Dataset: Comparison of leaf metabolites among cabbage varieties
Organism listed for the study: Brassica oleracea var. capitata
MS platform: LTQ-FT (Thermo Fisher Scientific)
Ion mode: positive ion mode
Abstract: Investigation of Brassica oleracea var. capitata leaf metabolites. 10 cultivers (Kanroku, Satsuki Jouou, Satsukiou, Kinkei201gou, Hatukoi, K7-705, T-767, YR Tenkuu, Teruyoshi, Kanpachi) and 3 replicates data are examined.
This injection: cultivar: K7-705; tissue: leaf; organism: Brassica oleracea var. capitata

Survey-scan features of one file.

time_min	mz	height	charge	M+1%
55.22	1360.765	7.1e4	2	163
55.22	810.455	5.8e4	-	-
55.22	819.418	5.2e4	-	-
55.25	811.377	6.8e4	-	-
55.30	609.281	3.4e6	1	29
55.30	308.001	1.4e6	1	13
55.30	311.995	3.9e5	1	15
55.30	541.283	9.7e4	-	-
55.30	810.339	7.1e4	2	79
55.33	810.417	1.4e6	2	85
55.33	818.415	1.4e5	2	89
55.33	810.939	9.5e4	-	-
55.33	235.179	7.7e4	-	-
55.33	812.423	5.5e4	-	-
55.33	810.957	5.4e4	1	18
55.38	265.954	8.9e4	-	-
55.40	308.001	1.2e6	1	17
55.40	311.995	3.0e5	-	-
55.40	810.437	1.0e5	-	-
55.40	267.951	9.7e4	-	-
55.45	309.004	1.6e5	-	-
55.48	265.954	9.5e4	-	-
55.48	811.401	8.4e4	-	-
55.48	235.179	7.1e4	-	-
55.51	236.184	7.4e4	-	-
55.51	610.273	4.9e4	-	-
55.72	235.180	4.3e5	-	-
55.72	311.995	3.6e5	-	-
55.72	609.292	2.1e5	-	-
55.72	376.038	2.0e5	-	-
55.72	267.951	1.5e5	-	-
55.72	380.032	5.8e4	-	-
55.80	378.036	1.8e5	-	-
55.80	1101.671	1.1e5	-	-
55.98	235.180	3.5e5	-	-
55.98	376.038	1.7e5	-	-
55.98	308.005	1.0e5	-	-
56.12	376.038	2.0e5	-	-
56.12	540.947	1.8e5	-	-
56.12	541.280	5.0e4	-	-
56.17	308.004	1.7e5	-	-
56.17	810.436	1.5e5	2	85
56.17	609.238	1.2e5	-	-
56.17	810.340	9.3e4	2	87
56.17	810.454	7.7e4	2	76
56.17	1101.633	6.2e4	1	55
56.17	534.937	5.3e4	-	-
56.17	551.853	5.2e4	-	-
56.19	308.001	1.6e6	1	14
56.19	235.180	5.3e5	1	19
56.19	311.995	4.0e5	-	-
56.19	376.038	2.5e5	1	16
56.19	540.612	2.5e5	-	-
56.19	811.921	2.2e5	-	-
56.19	311.001	2.2e5	-	-
56.19	265.954	1.4e5	-	-
56.19	812.422	7.1e4	-	-
56.19	819.417	6.2e4	-	-
56.22	810.399	2.3e5	2	87
56.22	307.998	1.9e5	1	20
56.22	267.951	1.3e5	1	8
56.24	810.374	2.3e5	2	83
56.24	609.269	1.9e5	-	-
56.24	307.994	1.2e5	1	21
56.24	235.179	1.2e5	-	-
56.24	610.260	8.3e4	1	22
56.30	378.035	1.9e5	1	17
56.30	311.001	1.9e5	-	-
56.48	309.004	1.5e5	-	-
56.61	378.035	1.4e5	-	-
56.61	540.947	1.3e5	-	-
56.69	235.180	3.9e5	1	21
56.69	310.002	6.5e4	1	18
56.72	540.613	1.9e5	1	7
56.72	311.001	1.7e5	-	-
56.72	378.035	1.4e5	-	-
56.72	309.004	1.4e5	1	10
56.72	810.841	5.5e4	-	-
56.72	312.998	5.4e4	-	-
56.75	267.950	1.1e5	-	-
56.91	309.005	1.6e5	-	-
